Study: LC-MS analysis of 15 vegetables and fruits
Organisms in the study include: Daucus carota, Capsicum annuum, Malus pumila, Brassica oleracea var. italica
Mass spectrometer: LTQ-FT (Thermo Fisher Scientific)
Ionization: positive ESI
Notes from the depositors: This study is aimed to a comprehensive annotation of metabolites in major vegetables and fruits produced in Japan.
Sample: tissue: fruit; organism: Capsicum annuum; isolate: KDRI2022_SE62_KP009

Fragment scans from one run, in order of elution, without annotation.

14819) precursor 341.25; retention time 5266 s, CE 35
135.05; 5 / 247.21; 7 / 282.22; 6 / 299.28; 5 / 305.34; 6 / 323.23; 100.

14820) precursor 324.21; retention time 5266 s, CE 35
268.13; 100.

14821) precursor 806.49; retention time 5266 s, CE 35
326.52; 6 / 372.26; 32 / 485.54; 4 / 503.32; 5 / 536.36; 11 / 606.59; 4 / 624.41; 58 / 642.50; 100 / 660.42; 20 / 788.39; 58.

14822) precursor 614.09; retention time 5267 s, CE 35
283.12; 25 / 307.55; 40 / 433.00; 26 / 455.11; 69 / 509.49; 27 / 577.41; 32 / 595.29; 52 / 596.08; 100 / 597.56; 39 / 604.75; 29.

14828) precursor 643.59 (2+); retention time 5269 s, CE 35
271.12; 29 / 335.33; 100 / 336.39; 29 / 455.44; 24 / 587.64; 18 / 588.95; 30 / 605.09; 19 / 611.70; 21 / 625.56; 19 / 643.60; 19.

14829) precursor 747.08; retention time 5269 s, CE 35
341.15; 42 / 359.98; 20 / 461.64; 30 / 521.49; 25 / 588.21; 32 / 605.45; 21 / 686.50; 30 / 703.52; 32 / 728.52; 100 / 729.52; 25.

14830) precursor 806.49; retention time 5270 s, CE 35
354.27; 6 / 372.23; 40 / 536.27; 21 / 624.46; 53 / 642.38; 100 / 660.46; 14 / 760.44; 4 / 788.34; 47.

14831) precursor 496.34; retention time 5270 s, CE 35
183.98; 100 / 185.10; 29 / 265.36; 5 / 327.30; 5 / 479.41; 75 / 480.16; 8.

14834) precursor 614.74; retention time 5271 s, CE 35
307.41; 45 / 337.25; 27 / 373.45; 32 / 456.18; 29 / 484.40; 30 / 573.04; 28 / 578.73; 100 / 594.40; 30 / 596.20; 98 / 597.30; 31.

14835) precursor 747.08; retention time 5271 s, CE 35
367.17; 22 / 415.12; 24 / 428.91; 25 / 471.65; 29 / 489.46; 28 / 566.68; 30 / 697.24; 23 / 703.41; 22 / 728.50; 100 / 729.62; 64.

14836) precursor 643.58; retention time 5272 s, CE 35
309.81; 16 / 335.24; 100 / 336.35; 37 / 355.18; 37 / 483.35; 16 / 493.64; 18 / 554.37; 23 / 558.36; 18 / 624.60; 30 / 625.28; 31.

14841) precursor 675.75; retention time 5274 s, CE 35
406.60; 26 / 467.17; 22 / 549.45; 15 / 569.90; 15 / 587.93; 17 / 591.31; 19 / 639.47; 56 / 656.63; 20 / 657.51; 100 / 658.45; 19.

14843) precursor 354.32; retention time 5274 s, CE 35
295.32; 6 / 312.62; 6 / 313.26; 100 / 330.41; 5 / 331.08; 57 / 336.25; 29.

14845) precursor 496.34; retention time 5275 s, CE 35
184.07; 90 / 185.03; 33 / 317.17; 4 / 335.34; 6 / 423.23; 4 / 441.56; 7 / 479.35; 100.

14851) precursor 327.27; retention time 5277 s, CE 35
214.13; 5 / 250.24; 7 / 282.18; 9 / 292.13; 4 / 310.19; 100.

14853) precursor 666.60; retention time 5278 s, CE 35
287.00; 24 / 355.86; 17 / 515.38; 18 / 535.04; 32 / 568.37; 17 / 592.17; 21 / 631.26; 28 / 647.92; 100 / 648.97; 40 / 649.76; 47.

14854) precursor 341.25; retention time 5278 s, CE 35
307.17; 5 / 325.28; 100.

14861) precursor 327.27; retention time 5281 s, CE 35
250.23; 7 / 282.21; 4 / 292.27; 5 / 310.19; 100.

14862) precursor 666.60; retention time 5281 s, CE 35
287.15; 100 / 415.42; 28 / 527.50; 33 / 535.11; 73 / 546.44; 40 / 553.32; 29 / 609.48; 38 / 610.45; 46 / 647.97; 47 / 648.76; 82.

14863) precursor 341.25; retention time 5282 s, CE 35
108.91; 4 / 307.26; 7 / 325.21; 100.

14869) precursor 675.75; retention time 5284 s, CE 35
411.18; 31 / 458.03; 23 / 511.27; 26 / 639.24; 40 / 640.14; 39 / 641.42; 38 / 644.22; 29 / 652.45; 34 / 657.53; 100 / 658.68; 26.

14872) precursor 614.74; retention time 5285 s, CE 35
307.33; 26 / 310.25; 18 / 323.06; 18 / 384.32; 19 / 510.16; 18 / 568.41; 20 / 570.70; 20 / 573.22; 17 / 595.92; 30 / 597.17; 100.

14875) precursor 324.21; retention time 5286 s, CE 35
268.14; 100.

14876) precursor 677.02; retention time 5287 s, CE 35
295.24; 58 / 309.23; 55 / 330.48; 72 / 360.02; 58 / 414.99; 59 / 455.35; 49 / 502.23; 46 / 563.61; 57 / 630.60; 47 / 659.38; 100.

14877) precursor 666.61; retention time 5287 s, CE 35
287.02; 18 / 385.28; 18 / 491.32; 19 / 493.81; 22 / 535.30; 38 / 561.85; 19 / 606.19; 19 / 610.06; 23 / 648.32; 100 / 649.48; 23.

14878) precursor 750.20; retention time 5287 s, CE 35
294.19; 28 / 361.53; 51 / 450.98; 28 / 488.39; 27 / 662.67; 41 / 705.49; 44 / 706.30; 28 / 708.78; 49 / 731.71; 100 / 732.43; 30.

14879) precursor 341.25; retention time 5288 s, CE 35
307.26; 8 / 325.27; 100.

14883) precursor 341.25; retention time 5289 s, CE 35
120.91; 4 / 134.97; 5 / 247.24; 6 / 299.20; 5 / 323.23; 100.

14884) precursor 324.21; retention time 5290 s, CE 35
268.13; 100.

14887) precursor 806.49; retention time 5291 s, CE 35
372.34; 23 / 467.23; 4 / 536.39; 8 / 606.53; 8 / 624.55; 71 / 642.48; 100 / 658.46; 4 / 660.47; 20 / 760.35; 5 / 788.40; 47.
